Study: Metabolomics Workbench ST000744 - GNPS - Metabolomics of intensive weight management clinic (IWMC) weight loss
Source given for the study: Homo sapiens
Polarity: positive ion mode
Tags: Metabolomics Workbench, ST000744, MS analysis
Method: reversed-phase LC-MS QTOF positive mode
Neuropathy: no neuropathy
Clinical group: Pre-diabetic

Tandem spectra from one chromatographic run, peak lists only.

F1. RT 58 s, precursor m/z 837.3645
> 416.2072;3
> 422.1908;4
> 423.1572;68
> 423.2021;3
> 423.2202;2
> 437.1906;4
> 438.2005;3
> 453.1669;100
> 495.2147;39
> 837.3674;47

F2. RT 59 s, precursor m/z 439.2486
> 83.0493;3
> 111.0459;6
> 115.0514;3
> 119.0855;100
> 133.0659;12
> 151.0734;3
> 261.1124;52
> 263.1296;5
> 305.1761;8
> 319.1527;5
> 319.2342;3
> 361.2954;2
> 375.3312;6
> 379.1508;2
> 379.1928;3
> 385.2995;6
> 385.3286;2
> 403.3261;11
> 421.3258;3
> 421.3508;3
> 422.2546;2
> 439.2473;73

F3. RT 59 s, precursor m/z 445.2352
> 59.0632;16
> 60.0590;1
> 102.1328;2
> 119.0855;4
> 120.0890;2
> 132.1420;1
> 167.1527;1
> 202.9589;2
> 251.1449;1
> 281.2491;1
> 341.0099;1
> 350.2805;1
> 364.3368;1
> 377.1863;1
> 385.1056;1
> 385.1970;1
> 391.3601;1
> 392.3203;4
> 410.3363;1
> 426.9708;1
> 427.2523;1
> 427.3318;1
> 428.1644;1
> 428.2141;15
> 428.3499;1
> 445.2374;100

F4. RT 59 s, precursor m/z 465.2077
> 59.0627;17
> 105.0730;4
> 133.0665;12
> 149.0966;3
> 161.1322;4
> 187.1040;4
> 187.1475;4
> 279.2333;10
> 293.0239;4
> 293.1967;6
> 301.1414;12
> 305.2451;7
> 315.2313;10
> 317.2313;3
> 319.2229;3
> 331.2691;9
> 337.1832;4
> 349.1009;28
> 361.2500;6
> 365.1440;5
> 385.2845;4
> 387.3273;18
> 401.3326;8
> 401.3524;17
> 405.1638;78
> 405.2360;12
> 407.1766;4
> 411.3102;3
> 411.3308;16
> 419.3557;5
> 420.9999;4
> 429.3375;66
> 447.1819;7
> 447.3468;100
> 448.2095;4
> 448.3022;4

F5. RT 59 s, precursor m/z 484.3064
> 88.1130;32
> 89.0605;2
> 133.0857;2
> 265.2153;2
> 279.2285;2
> 291.2318;3
> 305.2510;2
> 319.2614;2
> 327.2010;8
> 333.2783;2
> 371.3351;2
> 385.3524;3
> 389.3434;8
> 395.3313;4
> 403.3559;42
> 405.3423;2
> 413.3415;30
> 421.3737;4
> 431.3520;61
> 449.3625;47
> 467.3212;2
> 467.3711;75
> 484.3043;100

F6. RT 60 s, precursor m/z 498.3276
> 59.0617;6
> 89.0568;4
> 100.1132;7
> 101.1086;9
> 102.1273;72
> 117.0589;5
> 177.1123;6
> 186.2140;7
> 195.0479;10
> 251.2033;13
> 262.0532;4
> 275.2011;4
> 277.2079;6
> 283.1728;24
> 283.1860;5
> 295.2258;14
> 344.9487;14
> 347.1717;6
> 372.9675;9
> 378.1334;4
> 397.1191;9
> 399.3398;7
> 403.0052;4
> 417.3845;17
> 425.1147;46
> 438.1572;12
> 438.1965;29
> 438.2375;5
> 445.3293;21
> 445.3694;5
> 463.3507;38
> 480.2392;5
> 480.3768;6
> 481.1773;100
> 481.3484;16
> 481.3782;53

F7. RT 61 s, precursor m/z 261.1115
> 54.9873;3
> 55.0581;2
> 69.0303;1
> 69.0364;3
> 83.0466;5
> 98.9749;48
> 99.9800;7
> 105.0663;7
> 111.0498;3
> 133.0639;13
> 138.9706;3
> 139.9983;6
> 140.0049;7
> 141.0031;10
> 141.0406;4
> 151.0820;3
> 158.9967;10
> 159.0320;3
> 160.0025;9
> 160.0356;13
> 200.0211;2
> 201.0589;6
> 201.0744;6
> 219.0611;1
> 220.0598;5
> 243.1654;2
> 243.2094;2
> 244.1998;7
> 261.1106;100

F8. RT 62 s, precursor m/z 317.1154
> 57.0737;1
> 69.0701;1
> 81.0685;1
> 83.0872;1
> 96.0906;1
> 97.0993;1
> 109.0995;1
> 110.1061;1
> 123.1170;1
> 127.1092;1
> 135.1207;1
> 137.1255;1
> 162.1368;1
> 165.1326;1
> 166.1318;1
> 173.1586;1
> 180.1897;1
> 196.9530;1
> 236.2402;1
> 246.2315;4
> 254.2525;1
> 256.9635;6
> 263.2422;1
> 264.2403;4
> 268.1950;1
> 281.2547;3
> 282.2506;31
> 299.2314;1
> 299.2615;2
> 300.2628;21
> 317.1151;100

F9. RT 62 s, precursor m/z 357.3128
> 59.0616;100
> 88.1104;2
> 98.9810;4
> 119.0849;20
> 129.0708;15
> 130.0698;9
> 134.0695;4
> 213.1674;4
> 227.0462;28
> 228.0502;22
> 234.9061;4
> 256.9631;46
> 283.1170;4
> 284.1107;49
> 284.1280;15
> 296.9494;11
> 297.9929;10
> 299.2096;2
> 321.2380;5
> 322.2619;14
> 338.9701;22
> 339.2525;12
> 340.1722;43
> 340.1987;17
> 340.2138;7
> 340.2359;12
> 340.2659;12
> 340.3557;5
> 341.0974;35
> 357.3177;100

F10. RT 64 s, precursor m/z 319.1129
> 59.0608;4
> 88.0758;9
> 114.0735;3
> 133.0641;4
> 135.1138;3
> 198.9529;4
> 213.2420;13
> 240.9807;5
> 256.2635;32
> 257.2679;100
> 259.1378;6
> 266.2636;3
> 277.1195;4
> 283.2557;10
> 284.2586;29
> 301.2825;9
> 302.1956;3
> 319.1176;62

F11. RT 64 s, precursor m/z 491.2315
> 59.0623;7
> 104.1077;3
> 109.1044;1
> 184.0730;3
> 286.2458;4
> 313.2928;3
> 323.2386;7
> 341.2379;1
> 353.1974;2
> 359.2565;1
> 385.3547;5
> 387.2619;4
> 403.3608;20
> 409.1798;3
> 413.3430;4
> 427.3388;4
> 431.0121;1
> 431.1513;3
> 431.2451;8
> 431.3536;10
> 432.1982;3
> 432.2250;17
> 433.0393;1
> 437.3530;12
> 455.3506;11
> 455.3780;1
> 456.3664;1
> 473.3337;7
> 473.3593;36
> 473.4014;4
> 474.3064;3
> 474.3341;6
> 491.2296;100

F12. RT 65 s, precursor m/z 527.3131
> 59.0631;2
> 59.0732;1
> 71.0590;4
> 81.0776;1
> 111.1194;1
> 129.1021;1
> 133.0839;2
> 133.0961;1
> 184.0758;1
> 215.1755;1
> 243.0557;1
> 249.1873;1
> 250.1835;5
> 268.1955;2
> 358.2832;2
> 366.1626;1
> 386.2786;13
> 422.9626;1
> 453.1834;1
> 456.3619;1
> 467.1289;1
> 467.1477;1
> 467.1715;6
> 467.2506;1
> 471.1410;1
> 474.3561;2
> 474.3863;1
> 482.8531;1
> 491.3853;3
> 492.3723;2
> 492.3913;2
> 510.2558;1
> 510.3626;1
> 510.3870;4
> 510.4098;1
> 527.3069;100

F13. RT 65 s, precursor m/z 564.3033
> 59.0627;2
> 102.1312;1
> 104.1060;2
> 119.0865;2
> 135.0823;1
> 251.1436;1
> 263.1336;1
> 269.2429;1
> 295.2144;1
> 399.1593;1
> 413.2001;2
> 447.1866;1
> 461.2111;1
> 486.2987;1
> 503.1977;1
> 504.2585;2
> 504.3001;2
> 505.2360;16
> 520.2194;1
> 528.2905;2
> 529.2739;1
> 529.3412;2
> 529.4266;2
> 529.9073;1
> 547.2128;1
> 547.2478;4
> 547.2775;13
> 547.3373;2
> 564.3022;100

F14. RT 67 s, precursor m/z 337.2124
> 59.0622;67
> 119.0836;3
> 133.0631;11
> 157.1024;3
> 159.1172;2
> 187.1112;7
> 214.9477;3
> 216.9531;3
> 279.0904;7
> 319.2707;5
> 337.2146;100

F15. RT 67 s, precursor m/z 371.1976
> 59.0629;68
> 101.0612;2
> 129.0595;2
> 133.0629;8
> 145.0989;5
> 151.0771;2
> 157.1020;7
> 159.0167;1
> 159.1119;6
> 170.1071;2
> 181.1569;2
> 185.1297;5
> 185.1424;2
> 203.1304;2
> 203.1434;3
> 221.1585;3
> 241.1778;3
> 267.0080;2
> 268.2663;6
> 268.9720;2
> 275.2693;2
> 283.1101;2
> 289.1492;6
> 318.2526;3
> 353.3143;3
> 354.1720;6
> 354.2833;3
> 371.1985;100

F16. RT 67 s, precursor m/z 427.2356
> 59.0619;19
> 88.1115;3
> 89.1171;1
> 119.0862;4
> 120.0924;1
> 133.0646;1
> 160.1185;1
> 367.2149;1
> 367.2338;1
> 410.3171;1
> 427.2389;100

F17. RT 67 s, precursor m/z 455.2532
> 59.0626;29
> 119.0848;1
> 391.3535;2
> 395.1498;1
> 401.3445;2
> 419.3268;1
> 419.3621;1
> 420.3211;1
> 437.3644;1
> 455.2520;100

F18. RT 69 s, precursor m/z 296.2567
> 57.0724;2
> 121.0282;3
> 149.0227;100
> 205.0853;15
> 279.1591;22
> 296.2553;4

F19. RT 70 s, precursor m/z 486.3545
> 71.0619;9
> 88.1118;54
> 89.0749;5
> 89.1133;4
> 119.0816;5
> 133.0632;2
> 133.0851;5
> 147.1181;2
> 173.1339;6
> 205.1607;3
> 231.2095;6
> 245.2296;2
> 291.2259;3
> 305.2366;2
> 319.2657;4
> 345.2668;3
> 357.2575;4
> 391.3499;21
> 397.3343;7
> 399.2550;20
> 405.3708;32
> 415.3578;88
> 423.3788;16
> 426.1697;4
> 432.3530;3
> 433.3658;70
> 450.3561;4
> 451.3291;5
> 451.3764;61
> 468.3305;3
> 468.3589;5
> 469.2672;14
> 469.3285;4
> 469.3813;65
> 484.7881;4
> 486.3519;100

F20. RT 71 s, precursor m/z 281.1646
> 57.0738;3
> 98.9740;4
> 119.0835;2
> 121.0321;3
> 122.0294;4
> 123.0334;4
> 135.0776;2
> 149.0238;57
> 149.1289;3
> 150.0258;82
> 151.0270;100
> 175.1370;2
> 203.0530;5
> 205.0846;8
> 206.0875;8
> 207.0900;15
> 245.2191;3
> 263.2057;2
> 263.2388;6
> 281.1655;32

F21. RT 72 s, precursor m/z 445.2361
> 59.0627;13
> 59.0715;2
> 95.0873;1
> 121.0993;1
> 133.0684;1
> 273.1461;3
> 273.1587;3
> 277.2230;2
> 301.1405;2
> 316.1775;1
> 399.3202;1
> 410.3314;2
> 427.2888;1
> 427.3126;9
> 428.1985;1
> 428.2166;3
> 445.2375;100

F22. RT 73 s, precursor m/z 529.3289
> 59.0632;6
> 86.0731;1
> 115.0903;1
> 119.0881;2
> 177.1113;1
> 245.1153;1
> 349.3157;1
> 350.3268;1
> 388.2891;1
> 406.3769;1
> 409.1400;2
> 409.1886;1
> 456.2767;1
> 456.2868;1
> 458.3798;2
> 469.1505;2
> 470.1975;1
> 470.2204;3
> 473.1509;1
> 476.3752;1
> 476.3914;1
> 493.3995;1
> 494.3903;6
> 494.4084;1
> 511.3087;1
> 511.3710;1
> 511.3988;1
> 512.3851;2
> 512.4047;6
> 516.2869;1
> 527.6584;1
> 529.3293;100

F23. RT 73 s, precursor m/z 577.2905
> 59.0630;10
> 279.1487;2
> 293.2196;1
> 419.1913;1
> 456.1783;2
> 516.3462;2
> 517.2601;2
> 517.2783;2
> 519.2399;4
> 525.8945;2
> 559.4391;1
> 560.3726;2
> 577.2872;100

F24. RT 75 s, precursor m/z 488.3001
> 57.0703;2
> 74.0990;6
> 102.1303;2
> 117.0791;2
> 119.0849;45
> 129.0579;3
> 133.0667;6
> 133.0893;2
> 135.0800;15
> 136.0257;2
> 191.1415;4
> 245.1862;4
> 249.1079;5
> 281.1257;3
> 281.1460;6
> 281.2393;2
> 282.2536;4
> 291.1674;3
> 295.1158;5
> 299.2621;2
> 359.2056;3
> 415.2100;65
> 417.3540;9
> 417.3735;8
> 425.3302;5
> 425.3491;2
> 432.1462;2
> 435.3865;4
> 453.3278;8
> 453.3612;2
> 453.3918;9
> 470.3914;3
> 471.2774;78
> 471.3480;6
> 471.3646;4
> 488.3021;100

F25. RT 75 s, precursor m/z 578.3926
> 184.0731;13
> 502.3251;6
> 520.3408;100
> 578.3932;17

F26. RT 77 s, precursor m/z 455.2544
> 59.0628;23
> 89.0578;1
> 119.0837;13
> 133.0623;3
> 133.0932;1
> 187.0993;1
> 239.1535;2
> 271.2394;3
> 279.1230;2
> 281.2509;1
> 284.1736;4
> 284.1913;2
> 319.2677;4
> 373.3556;1
> 377.3219;1
> 377.3375;3
> 383.3421;4
> 384.3318;2
> 391.3643;3
> 395.1573;1
> 395.3411;4
> 395.3600;7
> 395.3791;1
> 397.1949;1
> 397.2162;2
> 401.3376;11
> 401.3607;1
> 402.3026;1
> 419.3272;1
> 419.3493;10
> 419.3723;3
> 437.3426;1
> 437.3520;3
> 437.3745;2
> 438.3627;4
> 455.2533;100

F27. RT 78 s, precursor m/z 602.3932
> 184.0719;10
> 526.3311;4
> 544.3420;100
> 602.3918;21

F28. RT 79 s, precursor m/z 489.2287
> 59.0621;20
> 105.0729;1
> 119.0852;3
> 120.0877;3
> 129.0537;1
> 135.0767;2
> 136.0802;1
> 173.1066;1
> 191.1068;1
> 392.3163;1
> 392.3386;1
> 415.2148;2
> 416.2189;9
> 418.3960;1
> 429.2391;1
> 454.3539;1
> 454.3825;1
> 471.2706;1
> 472.2743;13
> 472.3497;1
> 472.3712;1
> 489.2254;100

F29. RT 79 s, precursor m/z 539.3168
> 59.0627;1
> 104.1063;7
> 125.1047;1
> 184.0700;2
> 319.2002;3
> 337.2690;2
> 338.2676;1
> 373.3004;1
> 379.2780;1
> 391.3747;4
> 393.2869;1
> 394.3064;2
> 405.3693;2
> 407.3168;3
> 419.3096;1
> 455.1880;7
> 467.3915;2
> 485.3965;3
> 486.4052;2
> 502.2508;2
> 502.2686;2
> 502.2978;3
> 502.3295;10
> 503.4123;7
> 504.4100;14
> 509.7617;4
> 509.7918;1
> 510.2870;1
> 520.3347;2
> 521.3316;1
> 521.4216;24
> 521.4518;1
> 522.4150;1
> 522.4569;2
> 522.6844;1
> 539.3115;100

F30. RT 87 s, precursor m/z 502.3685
> 62.0623;2
> 88.1130;5
> 89.0602;2
> 119.0861;4
> 121.0633;1
> 131.0871;1
> 133.0852;3
> 165.0930;3
> 177.1141;2
> 189.1635;6
> 203.1787;3
> 205.1603;1
> 216.0648;2
> 247.2075;3
> 269.2259;4
> 287.2390;5
> 291.2331;6
> 313.2766;4
> 319.2822;1
> 330.2796;8
> 359.2079;14
> 361.2753;65
> 441.2374;3
> 443.2731;11
> 459.2476;4
> 484.2842;43
> 485.2895;15
> 485.3502;39
> 502.3629;100

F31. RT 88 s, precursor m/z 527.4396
> 59.0627;19
> 104.1083;1
> 163.1109;1
> 219.1713;3
> 249.0765;1
> 301.1408;1
> 386.2783;2
> 425.1439;1
> 426.1503;1
> 455.1945;1
> 467.1342;1
> 467.1521;1
> 467.2469;1
> 467.2814;1
> 468.2696;1
> 468.2848;2
> 469.1433;1
> 474.3550;1
> 486.2923;1
> 492.3755;1
> 502.3375;1
> 509.2901;1
> 509.3983;1
> 510.3235;2
> 510.3966;1
> 527.4428;100

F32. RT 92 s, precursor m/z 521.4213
> 104.1065;8
> 124.9965;3
> 184.0722;52
> 185.0754;15
> 263.2359;2
> 343.2611;4
> 345.2740;4
> 357.3596;4
> 361.2805;2
> 375.3557;2
> 391.3566;6
> 393.3651;4
> 405.3672;6
> 417.3053;3
> 457.4106;3
> 461.2545;6
> 462.2535;20
> 467.3803;11
> 485.3934;8
> 503.3334;26
> 503.4157;29
> 503.4460;3
> 519.6691;2
> 519.6910;2
> 521.4149;100

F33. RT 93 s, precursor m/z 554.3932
> 104.1070;3
> 184.0729;13
> 478.3282;8
> 496.3397;100
> 554.3940;15

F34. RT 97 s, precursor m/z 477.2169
> 117.0103;3
> 147.0212;4
> 165.0310;13
> 183.0416;23
> 229.0024;47
> 379.1085;14
> 417.1629;5
> 435.1678;100
> 477.2188;61

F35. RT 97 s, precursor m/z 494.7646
> 88.1138;22
> 161.0965;5
> 165.0358;4
> 183.0397;5
> 183.0454;14
> 184.0760;39
> 229.0038;78
> 271.0493;13
> 284.1671;3
> 306.2952;4
> 327.2034;15
> 375.1782;16
> 380.1267;4
> 417.3649;12
> 435.1575;17
> 435.1746;27
> 436.1712;75
> 441.3621;4
> 459.3433;17
> 459.3614;4
> 459.3932;4
> 476.3826;13
> 477.2173;56
> 477.3689;22
> 477.3925;20
> 478.2180;100
> 478.2518;9

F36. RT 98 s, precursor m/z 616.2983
> 59.0635;2
> 104.1056;2
> 203.0087;1
> 262.0803;4
> 278.0572;1
> 304.0244;2
> 313.2845;1
> 433.2803;1
> 453.1751;3
> 453.1990;1
> 459.2523;13
> 475.2211;3
> 475.2458;2
> 496.3381;5
> 497.1801;2
> 498.1445;1
> 498.1606;1
> 498.3530;5
> 513.1859;16
> 518.3232;37
> 534.2986;39
> 556.2736;3
> 557.1601;14
> 557.2966;2
> 599.4202;2
> 616.3053;100

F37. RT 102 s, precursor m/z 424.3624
> 89.0609;14
> 133.0860;21
> 151.0968;3
> 177.1125;6
> 195.1226;4
> 239.1497;100
> 407.2570;2
> 407.3388;52
> 424.3641;89

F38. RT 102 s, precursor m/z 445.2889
> 57.0727;1
> 59.0626;2
> 147.1170;1
> 177.0685;1
> 187.0332;1
> 193.0452;1
> 205.0417;1
> 213.1582;1
> 215.1452;1
> 223.0511;7
> 241.0627;1
> 243.1773;1
> 257.0357;1
> 267.1689;1
> 271.2004;1
> 279.1165;3
> 287.1982;1
> 297.1273;1
> 333.0617;4
> 335.1777;3
> 385.1744;1
> 389.1289;13
> 427.3185;1
> 428.3901;1
> 445.2930;100

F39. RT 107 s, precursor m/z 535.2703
> 59.0621;11
> 119.0867;1
> 255.1564;2
> 293.0973;1
> 435.1721;1
> 461.1714;1
> 476.2383;2
> 476.2883;1
> 477.2223;1
> 491.2193;1
> 499.3863;1
> 500.3891;1
> 517.3939;2
> 518.2648;8
> 518.3984;1
> 535.2708;100

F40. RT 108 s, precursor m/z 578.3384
> 59.0631;1
> 88.1132;20
> 102.1263;1
> 165.1267;1
> 184.0710;1
> 229.0000;2
> 235.1530;1
> 279.1637;1
> 282.2746;1
> 283.2600;1
> 301.1394;1
> 433.1530;1
> 435.1689;7
> 457.2007;6
> 491.2343;6
> 518.2549;6
> 519.2446;2
> 520.3406;10
> 520.3910;1
> 522.3452;1
> 526.8800;1
> 543.3728;1
> 560.3069;1
> 560.4817;2
> 561.2427;1
> 561.2987;2
> 561.4337;1
> 578.3373;100
